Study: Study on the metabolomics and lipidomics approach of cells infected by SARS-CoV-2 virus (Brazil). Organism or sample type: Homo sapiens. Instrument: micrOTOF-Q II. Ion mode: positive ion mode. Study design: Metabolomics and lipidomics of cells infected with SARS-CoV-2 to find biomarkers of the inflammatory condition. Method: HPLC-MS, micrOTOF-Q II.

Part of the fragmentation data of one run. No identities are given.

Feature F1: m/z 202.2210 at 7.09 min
98.093 Th, 6
100.108 Th, 54
142.157 Th, 100
143.161 Th, 15

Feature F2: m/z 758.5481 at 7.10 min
110.070 Th, 19
121.080 Th, 20
314.212 Th, 19
315.077 Th, 70
514.288 Th, 19
518.953 Th, 16
627.346 Th, 18
727.503 Th, 16
755.928 Th, 17
758.558 Th, 100

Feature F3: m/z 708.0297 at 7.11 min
302.033 Th, 13
303.030 Th, 14
346.020 Th, 21
347.020 Th, 17
603.033 Th, 12
647.024 Th, 100
648.026 Th, 16
691.012 Th, 39
692.011 Th, 24
693.033 Th, 13

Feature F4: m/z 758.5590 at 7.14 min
125.003 Th, 13
288.146 Th, 12
315.072 Th, 53
397.123 Th, 10
483.206 Th, 11
497.846 Th, 10
636.268 Th, 11
677.021 Th, 10
691.011 Th, 10
758.553 Th, 100

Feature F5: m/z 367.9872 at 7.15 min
151.057 Th, 42
163.945 Th, 32
264.986 Th, 100
266.984 Th, 38
281.990 Th, 31
309.161 Th, 36
309.778 Th, 22
319.113 Th, 41
324.010 Th, 59
330.830 Th, 40

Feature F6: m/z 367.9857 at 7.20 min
133.057 Th, 28
251.976 Th, 32
262.988 Th, 36
264.978 Th, 50
270.025 Th, 28
279.037 Th, 42
289.169 Th, 33
324.008 Th, 100
332.051 Th, 37
355.024 Th, 43

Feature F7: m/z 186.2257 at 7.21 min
99.058 Th, 4
128.143 Th, 10
130.156 Th, 100
131.163 Th, 15

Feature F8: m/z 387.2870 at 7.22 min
97.057 Th, 46
105.057 Th, 34
109.057 Th, 78
140.992 Th, 30
142.165 Th, 35
291.980 Th, 34
302.018 Th, 100
324.007 Th, 53
342.011 Th, 35
349.012 Th, 48

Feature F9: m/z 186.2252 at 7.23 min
128.140 Th, 5
130.156 Th, 100
131.158 Th, 12

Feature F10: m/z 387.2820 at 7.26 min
49.940 Th, 11
97.064 Th, 14
111.039 Th, 12
302.082 Th, 10
323.999 Th, 12
327.109 Th, 10
327.238 Th, 11
367.124 Th, 13
369.181 Th, 10
387.287 Th, 100

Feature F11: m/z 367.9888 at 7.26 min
164.031 Th, 8
264.978 Th, 58
265.986 Th, 35
278.985 Th, 21
282.997 Th, 27
306.008 Th, 41
307.000 Th, 29
322.976 Th, 15
323.997 Th, 100
366.131 Th, 30

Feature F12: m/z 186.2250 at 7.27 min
97.040 Th, 4
130.158 Th, 100
131.161 Th, 27
186.224 Th, 25

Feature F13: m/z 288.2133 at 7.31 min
104.972 Th, 13
110.063 Th, 11
118.057 Th, 20
171.846 Th, 79
230.262 Th, 4
288.214 Th, 100

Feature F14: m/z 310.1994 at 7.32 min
94.949 Th, 44
95.078 Th, 26
105.021 Th, 41
107.081 Th, 100
121.123 Th, 79
176.073 Th, 29
288.339 Th, 24

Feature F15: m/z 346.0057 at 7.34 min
97.071 Th, 29
99.084 Th, 12
102.049 Th, 6
111.090 Th, 15
112.101 Th, 54
156.084 Th, 9
258.027 Th, 22
302.017 Th, 100
303.014 Th, 15
346.006 Th, 14

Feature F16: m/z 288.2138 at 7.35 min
119.940 Th, 22
155.029 Th, 80
166.023 Th, 100
201.221 Th, 32
244.806 Th, 15
284.792 Th, 41

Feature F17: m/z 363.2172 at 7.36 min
97.050 Th, 7
99.086 Th, 14
111.093 Th, 8
112.098 Th, 7
115.980 Th, 7
117.066 Th, 6
258.035 Th, 8
267.179 Th, 7
302.020 Th, 100
346.009 Th, 29

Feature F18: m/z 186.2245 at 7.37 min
93.059 Th, 4
130.157 Th, 100
131.160 Th, 12
186.224 Th, 20

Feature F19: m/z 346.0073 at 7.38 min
95.056 Th, 16
97.071 Th, 16
99.091 Th, 8
111.093 Th, 13
112.096 Th, 68
131.999 Th, 7
258.032 Th, 20
302.014 Th, 100
303.020 Th, 17
346.006 Th, 10

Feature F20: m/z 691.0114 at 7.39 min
110.076 Th, 25
302.016 Th, 28
315.087 Th, 38
347.022 Th, 27
349.037 Th, 31
535.999 Th, 25
603.041 Th, 59
647.007 Th, 100
648.025 Th, 63
649.169 Th, 30

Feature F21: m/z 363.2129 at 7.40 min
97.064 Th, 12
105.065 Th, 9
112.104 Th, 19
258.027 Th, 12
302.017 Th, 100
327.210 Th, 14
345.203 Th, 12
346.002 Th, 65
347.009 Th, 8
363.215 Th, 39

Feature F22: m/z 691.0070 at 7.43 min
257.025 Th, 27
259.025 Th, 23
286.189 Th, 28
340.653 Th, 23
346.005 Th, 85
583.028 Th, 31
603.042 Th, 39
645.032 Th, 24
647.023 Th, 100
648.020 Th, 55

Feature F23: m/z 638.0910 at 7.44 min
102.053 Th, 5
132.065 Th, 11
293.096 Th, 100
294.095 Th, 17
295.095 Th, 10

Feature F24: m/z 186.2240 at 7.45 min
100.055 Th, 5
102.035 Th, 6
126.964 Th, 7
128.130 Th, 5
130.157 Th, 100
131.154 Th, 19

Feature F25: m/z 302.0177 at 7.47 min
111.101 Th, 44
112.120 Th, 91
123.117 Th, 78
141.066 Th, 78
205.106 Th, 38
264.180 Th, 100
285.192 Th, 82

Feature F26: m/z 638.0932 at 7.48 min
114.056 Th, 8
132.067 Th, 20
160.057 Th, 5
293.098 Th, 100
294.102 Th, 17

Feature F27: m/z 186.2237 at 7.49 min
117.069 Th, 8
130.156 Th, 100
131.157 Th, 5

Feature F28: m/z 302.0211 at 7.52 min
96.025 Th, 38
112.092 Th, 88
121.091 Th, 100
137.055 Th, 80
147.049 Th, 66
257.169 Th, 48
261.161 Th, 30
261.996 Th, 76
268.164 Th, 72
286.198 Th, 44

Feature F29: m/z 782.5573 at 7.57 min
259.092 Th, 23
311.105 Th, 19
345.974 Th, 19
350.094 Th, 24
367.928 Th, 20
388.940 Th, 19
390.459 Th, 19
555.218 Th, 21
613.442 Th, 19
782.557 Th, 100

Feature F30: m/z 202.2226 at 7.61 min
93.058 Th, 17
100.105 Th, 73
105.030 Th, 5
142.158 Th, 100
143.165 Th, 14
184.220 Th, 17

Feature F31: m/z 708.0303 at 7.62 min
112.093 Th, 12
302.010 Th, 14
346.005 Th, 18
604.022 Th, 14
645.016 Th, 23
647.010 Th, 100
648.017 Th, 47
649.036 Th, 13
691.012 Th, 71
692.008 Th, 24

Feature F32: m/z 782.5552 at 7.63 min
184.074 Th, 13
185.074 Th, 13
299.023 Th, 9
299.193 Th, 12
497.969 Th, 10
501.215 Th, 14
608.889 Th, 10
629.242 Th, 11
736.995 Th, 11
782.565 Th, 100

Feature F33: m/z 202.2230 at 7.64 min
96.933 Th, 22
98.086 Th, 21
100.110 Th, 66
101.120 Th, 25
102.090 Th, 21
142.161 Th, 100
184.198 Th, 22

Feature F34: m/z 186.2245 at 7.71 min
99.064 Th, 23
127.087 Th, 7
128.138 Th, 21
130.158 Th, 100
131.163 Th, 18
186.224 Th, 16

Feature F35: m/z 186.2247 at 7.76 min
99.061 Th, 14
128.136 Th, 12
130.159 Th, 100
131.166 Th, 56
133.044 Th, 5

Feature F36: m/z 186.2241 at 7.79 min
98.030 Th, 7
99.057 Th, 19
110.937 Th, 9
130.156 Th, 100
135.078 Th, 6
186.221 Th, 17

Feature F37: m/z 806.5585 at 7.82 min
102.053 Th, 92
104.101 Th, 100
129.093 Th, 100
312.294 Th, 83
328.105 Th, 85
358.138 Th, 90
415.971 Th, 83
611.834 Th, 96
626.816 Th, 77
654.404 Th, 81

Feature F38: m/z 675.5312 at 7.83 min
125.004 Th, 31
293.101 Th, 66
302.001 Th, 32
315.068 Th, 28
328.290 Th, 22
331.057 Th, 46
346.003 Th, 58
347.021 Th, 23
457.204 Th, 22
675.529 Th, 100

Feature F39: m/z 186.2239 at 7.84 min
78.999 Th, 6
128.144 Th, 5
130.155 Th, 100
131.162 Th, 27
145.100 Th, 6
186.221 Th, 29

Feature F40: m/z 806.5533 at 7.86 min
302.002 Th, 74
327.173 Th, 70
345.994 Th, 100
493.238 Th, 65
648.006 Th, 80
685.345 Th, 76
692.997 Th, 70
713.018 Th, 83
755.950 Th, 74
773.049 Th, 74

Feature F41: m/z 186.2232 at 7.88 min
53.980 Th, 5
97.962 Th, 12
130.019 Th, 4
130.071 Th, 6
130.154 Th, 100
131.157 Th, 10

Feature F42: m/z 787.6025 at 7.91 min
184.063 Th, 16
288.233 Th, 14
293.082 Th, 15
324.846 Th, 15
358.249 Th, 14
389.981 Th, 20
603.361 Th, 16
647.007 Th, 14
691.016 Th, 16
787.601 Th, 100

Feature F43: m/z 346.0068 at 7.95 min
97.069 Th, 28
111.087 Th, 14
112.095 Th, 64
114.967 Th, 15
156.997 Th, 7
256.024 Th, 7
258.035 Th, 34
302.017 Th, 100
303.037 Th, 19
346.007 Th, 10

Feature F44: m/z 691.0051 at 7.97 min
112.098 Th, 29
184.087 Th, 32
279.149 Th, 32
315.066 Th, 30
346.002 Th, 100
347.014 Th, 77
603.035 Th, 70
604.042 Th, 28
647.015 Th, 46
648.020 Th, 58

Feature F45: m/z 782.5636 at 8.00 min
104.109 Th, 6
124.993 Th, 13
184.067 Th, 10
342.197 Th, 3
468.190 Th, 3
522.953 Th, 4
545.293 Th, 4
642.578 Th, 4
733.059 Th, 3
782.573 Th, 100

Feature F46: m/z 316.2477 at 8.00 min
103.049 Th, 8
257.171 Th, 4
269.127 Th, 9
271.104 Th, 5
287.136 Th, 6
297.120 Th, 8
298.221 Th, 5
299.104 Th, 5
314.136 Th, 6
316.246 Th, 100

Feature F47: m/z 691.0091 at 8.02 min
112.095 Th, 66
302.015 Th, 61
346.016 Th, 64
347.002 Th, 43
348.042 Th, 40
423.223 Th, 35
585.001 Th, 49
603.050 Th, 49
647.023 Th, 100
648.013 Th, 55

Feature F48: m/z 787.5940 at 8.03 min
184.066 Th, 31
303.040 Th, 13
337.351 Th, 13
346.007 Th, 12
353.214 Th, 13
357.040 Th, 13
603.034 Th, 26
647.017 Th, 14
690.990 Th, 22
787.601 Th, 100

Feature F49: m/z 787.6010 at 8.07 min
124.997 Th, 19
277.986 Th, 7
303.016 Th, 12
323.983 Th, 12
346.009 Th, 14
432.999 Th, 7
488.167 Th, 7
660.303 Th, 7
691.012 Th, 16
787.596 Th, 100

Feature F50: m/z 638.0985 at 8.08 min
109.040 Th, 4
132.065 Th, 12
293.099 Th, 100
294.103 Th, 13
302.108 Th, 4
346.003 Th, 4
353.046 Th, 4
391.842 Th, 5
413.115 Th, 5
636.403 Th, 4

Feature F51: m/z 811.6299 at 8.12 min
98.085 Th, 88
129.103 Th, 78
347.020 Th, 73
363.031 Th, 100
388.954 Th, 81
389.977 Th, 85
496.171 Th, 73
589.989 Th, 75
669.987 Th, 73
796.018 Th, 71

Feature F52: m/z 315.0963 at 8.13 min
91.052 Th, 30
97.025 Th, 36
98.098 Th, 45
105.046 Th, 40
108.072 Th, 36
117.063 Th, 76
133.083 Th, 37
134.093 Th, 31
287.151 Th, 100
298.108 Th, 50

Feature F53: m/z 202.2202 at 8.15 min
100.112 Th, 25
101.110 Th, 11
103.951 Th, 16
142.162 Th, 100

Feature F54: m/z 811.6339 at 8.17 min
87.096 Th, 22
124.995 Th, 22
315.079 Th, 31
324.015 Th, 34
367.983 Th, 22
377.978 Th, 23
597.216 Th, 22
607.691 Th, 31
741.748 Th, 35
811.633 Th, 100

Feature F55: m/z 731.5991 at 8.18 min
106.075 Th, 10
184.078 Th, 16
272.164 Th, 10
346.002 Th, 55
444.982 Th, 11
647.013 Th, 12
669.013 Th, 21
670.000 Th, 12
712.996 Th, 23
731.592 Th, 100

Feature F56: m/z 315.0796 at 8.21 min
105.062 Th, 11
106.072 Th, 9
111.052 Th, 10
116.993 Th, 10
130.060 Th, 15
132.045 Th, 8
270.099 Th, 9
273.167 Th, 9
297.126 Th, 10
315.083 Th, 100

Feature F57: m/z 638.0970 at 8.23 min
114.050 Th, 5
126.016 Th, 6
132.059 Th, 18
160.059 Th, 11
273.963 Th, 6
293.099 Th, 100
294.112 Th, 11
346.012 Th, 9
347.003 Th, 7
580.430 Th, 5

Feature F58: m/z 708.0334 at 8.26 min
184.065 Th, 16
303.030 Th, 11
603.023 Th, 10
645.030 Th, 9
647.018 Th, 100
648.036 Th, 20
689.008 Th, 16
691.003 Th, 49
692.021 Th, 16
705.576 Th, 13

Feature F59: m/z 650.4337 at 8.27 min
124.996 Th, 11
184.065 Th, 9
287.150 Th, 10
294.239 Th, 8
303.145 Th, 8
333.130 Th, 13
341.109 Th, 11
481.193 Th, 9
616.229 Th, 10
650.437 Th, 100

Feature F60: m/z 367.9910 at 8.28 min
107.037 Th, 24
107.076 Th, 26
264.972 Th, 32
280.001 Th, 49
282.011 Th, 24
310.062 Th, 20
311.014 Th, 22
323.993 Th, 100
337.913 Th, 18
366.254 Th, 98

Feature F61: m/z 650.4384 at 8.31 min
184.071 Th, 72
272.105 Th, 63
285.066 Th, 64
298.148 Th, 49
323.022 Th, 69
341.110 Th, 93
346.002 Th, 100
518.019 Th, 49
553.223 Th, 59
590.236 Th, 52

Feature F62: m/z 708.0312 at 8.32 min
346.008 Th, 19
603.044 Th, 13
604.023 Th, 17
645.040 Th, 14
647.016 Th, 100
648.014 Th, 25
691.013 Th, 46
692.022 Th, 43
693.019 Th, 16
705.575 Th, 46

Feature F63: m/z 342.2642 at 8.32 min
110.059 Th, 9
117.031 Th, 8
283.254 Th, 9
284.174 Th, 8
291.196 Th, 16
300.037 Th, 11
323.218 Th, 10
325.247 Th, 25
340.294 Th, 9
342.268 Th, 100

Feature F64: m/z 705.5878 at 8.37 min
112.095 Th, 19
124.996 Th, 26
346.002 Th, 19
603.022 Th, 35
645.022 Th, 27
647.017 Th, 86
648.024 Th, 46
691.007 Th, 100
702.447 Th, 28
705.580 Th, 86

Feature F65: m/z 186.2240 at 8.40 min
128.141 Th, 24
130.154 Th, 100
186.224 Th, 22

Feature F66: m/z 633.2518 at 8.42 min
267.149 Th, 6
271.160 Th, 6
293.102 Th, 6
297.124 Th, 6
299.136 Th, 30
300.138 Th, 6
346.005 Th, 10
427.143 Th, 6
479.205 Th, 10
633.251 Th, 100

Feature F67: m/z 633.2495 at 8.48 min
284.111 Th, 6
294.096 Th, 7
297.113 Th, 9
299.133 Th, 30
300.140 Th, 7
346.104 Th, 6
347.001 Th, 11
429.152 Th, 10
522.012 Th, 7
633.256 Th, 100

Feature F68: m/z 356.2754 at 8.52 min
93.061 Th, 4
97.101 Th, 4
105.058 Th, 5
121.112 Th, 4
204.766 Th, 5
297.211 Th, 20
298.214 Th, 4
317.053 Th, 4
339.254 Th, 3
356.279 Th, 100

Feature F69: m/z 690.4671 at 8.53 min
185.077 Th, 5
344.267 Th, 5
346.012 Th, 13
365.186 Th, 6
535.386 Th, 5
603.013 Th, 7
647.013 Th, 32
648.020 Th, 9
650.039 Th, 5
690.469 Th, 100

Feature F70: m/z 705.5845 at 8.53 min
124.995 Th, 44
184.073 Th, 25
302.020 Th, 21
346.006 Th, 26
603.033 Th, 24
647.027 Th, 87
648.029 Th, 40
691.015 Th, 60
703.596 Th, 22
705.577 Th, 100

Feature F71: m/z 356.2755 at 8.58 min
264.265 Th, 12
268.154 Th, 10
290.872 Th, 10
293.219 Th, 11
296.306 Th, 10
297.203 Th, 21
337.252 Th, 26
339.264 Th, 11
342.007 Th, 12
356.277 Th, 100

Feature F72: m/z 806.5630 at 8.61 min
109.095 Th, 3
124.996 Th, 12
146.985 Th, 3
184.073 Th, 15
304.231 Th, 3
313.286 Th, 3
339.276 Th, 3
690.599 Th, 3
704.254 Th, 3
806.558 Th, 100

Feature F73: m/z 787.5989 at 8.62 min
104.103 Th, 4
125.005 Th, 4
184.091 Th, 3
265.101 Th, 3
287.058 Th, 3
445.138 Th, 3
556.700 Th, 2
647.026 Th, 3
715.922 Th, 3
787.604 Th, 100

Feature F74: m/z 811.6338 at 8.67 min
98.979 Th, 66
125.000 Th, 100
184.061 Th, 86
185.075 Th, 50
307.080 Th, 61
345.992 Th, 63
381.967 Th, 47
530.347 Th, 63
783.637 Th, 51
795.661 Th, 51

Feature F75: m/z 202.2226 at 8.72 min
96.935 Th, 19
99.876 Th, 5
100.109 Th, 100
101.030 Th, 7
115.058 Th, 23
142.030 Th, 5
142.156 Th, 83
146.123 Th, 5
146.192 Th, 7
202.220 Th, 21

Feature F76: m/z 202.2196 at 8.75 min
91.047 Th, 16
100.115 Th, 40
101.108 Th, 13
114.957 Th, 15
142.165 Th, 100
143.162 Th, 46
188.040 Th, 7

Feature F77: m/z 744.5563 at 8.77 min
124.996 Th, 8
184.069 Th, 10
315.071 Th, 6
577.826 Th, 6
603.531 Th, 79
604.531 Th, 36
605.552 Th, 15
741.453 Th, 8
742.485 Th, 18
744.558 Th, 100

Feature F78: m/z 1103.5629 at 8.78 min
529.079 Th, 53
530.077 Th, 18
597.468 Th, 16
758.569 Th, 100
759.573 Th, 40
760.563 Th, 40
761.575 Th, 18
782.573 Th, 21
811.595 Th, 21
1103.570 Th, 79

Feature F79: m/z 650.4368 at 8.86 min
95.078 Th, 2
99.050 Th, 2
113.108 Th, 4
125.004 Th, 7
184.077 Th, 2
379.126 Th, 2
496.345 Th, 4
572.856 Th, 3
648.389 Th, 3
650.437 Th, 100

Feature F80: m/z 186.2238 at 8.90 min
129.490 Th, 4
130.155 Th, 100
130.322 Th, 5
131.154 Th, 24

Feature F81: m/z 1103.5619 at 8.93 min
184.083 Th, 26
529.076 Th, 49
530.082 Th, 17
758.569 Th, 100
759.566 Th, 49
760.561 Th, 53
780.529 Th, 29
781.546 Th, 21
808.589 Th, 18
1103.564 Th, 83

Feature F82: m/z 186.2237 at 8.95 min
102.032 Th, 18
128.138 Th, 12
130.156 Th, 100
135.129 Th, 6

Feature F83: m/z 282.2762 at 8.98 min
143.070 Th, 26
254.279 Th, 15
266.195 Th, 10
282.274 Th, 100

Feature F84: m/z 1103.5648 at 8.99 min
184.076 Th, 18
529.072 Th, 62
575.481 Th, 13
758.560 Th, 96
759.569 Th, 55
760.574 Th, 35
761.579 Th, 21
780.554 Th, 15
810.600 Th, 29
1103.576 Th, 100

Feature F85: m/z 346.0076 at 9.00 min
97.072 Th, 15
111.100 Th, 9
112.100 Th, 43
133.978 Th, 7
212.023 Th, 7
258.025 Th, 31
275.199 Th, 7
302.019 Th, 100
303.005 Th, 11
346.008 Th, 12

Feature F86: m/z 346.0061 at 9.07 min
96.064 Th, 7
97.070 Th, 17
99.084 Th, 17
111.087 Th, 12
112.097 Th, 51
116.981 Th, 6
130.168 Th, 6
258.032 Th, 39
302.021 Th, 100
303.015 Th, 26

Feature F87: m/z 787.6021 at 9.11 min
98.985 Th, 1
104.105 Th, 3
124.997 Th, 10
125.998 Th, 2
184.074 Th, 8
503.278 Th, 1
524.771 Th, 1
526.312 Th, 1
783.605 Th, 1
787.601 Th, 100

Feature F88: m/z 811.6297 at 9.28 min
86.088 Th, 4
98.987 Th, 8
104.100 Th, 7
124.995 Th, 15
184.069 Th, 15
370.235 Th, 4
399.294 Th, 5
442.101 Th, 5
767.023 Th, 4
811.637 Th, 100

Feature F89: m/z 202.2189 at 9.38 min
89.032 Th, 16
100.112 Th, 21
101.115 Th, 18
128.136 Th, 12
142.152 Th, 100
146.151 Th, 16
184.212 Th, 7
202.220 Th, 10

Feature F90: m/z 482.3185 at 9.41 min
104.104 Th, 100
105.103 Th, 8
124.997 Th, 18
184.087 Th, 5
258.090 Th, 7
299.257 Th, 9
324.138 Th, 5
339.280 Th, 5
464.312 Th, 34
465.329 Th, 5

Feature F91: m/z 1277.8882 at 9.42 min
104.103 Th, 16
184.075 Th, 11
502.324 Th, 6
520.336 Th, 100
521.336 Th, 29
758.566 Th, 47
759.570 Th, 22
760.579 Th, 22
761.583 Th, 9
1277.900 Th, 39

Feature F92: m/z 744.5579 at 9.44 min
124.994 Th, 8
310.323 Th, 6
319.246 Th, 5
600.512 Th, 6
603.527 Th, 60
604.533 Th, 27
605.546 Th, 10
674.032 Th, 5
742.489 Th, 15
744.548 Th, 100

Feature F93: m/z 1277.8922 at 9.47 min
104.105 Th, 16
184.073 Th, 13
502.329 Th, 4
520.337 Th, 100
521.341 Th, 25
758.565 Th, 49
759.566 Th, 26
760.578 Th, 25
761.586 Th, 10
1277.894 Th, 39

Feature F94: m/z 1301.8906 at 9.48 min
104.106 Th, 19
184.074 Th, 8
520.337 Th, 100
521.341 Th, 25
544.338 Th, 14
782.565 Th, 53
783.571 Th, 27
784.580 Th, 10
786.593 Th, 18
1301.900 Th, 32

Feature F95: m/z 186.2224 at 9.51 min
98.959 Th, 7
128.138 Th, 4
130.157 Th, 100
131.157 Th, 15

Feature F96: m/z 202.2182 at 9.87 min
100.110 Th, 34
101.110 Th, 17
107.113 Th, 4
130.877 Th, 5
142.156 Th, 100
143.129 Th, 6
146.154 Th, 7
202.215 Th, 8

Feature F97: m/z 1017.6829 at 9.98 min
104.104 Th, 57
496.340 Th, 41
497.341 Th, 16
504.340 Th, 9
518.302 Th, 6
522.355 Th, 54
523.351 Th, 16
524.360 Th, 7
758.607 Th, 5
1017.674 Th, 100

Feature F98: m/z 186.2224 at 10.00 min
105.066 Th, 14
119.970 Th, 12
128.138 Th, 21
130.157 Th, 100
131.160 Th, 17
134.143 Th, 6
186.224 Th, 37

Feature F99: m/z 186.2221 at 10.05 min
107.085 Th, 12
124.095 Th, 12
128.134 Th, 11
130.153 Th, 100
131.150 Th, 19

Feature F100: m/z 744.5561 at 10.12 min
104.102 Th, 6
124.996 Th, 6
184.074 Th, 4
600.493 Th, 6
601.524 Th, 10
603.530 Th, 41
604.539 Th, 20
605.536 Th, 9
742.512 Th, 11
744.560 Th, 100
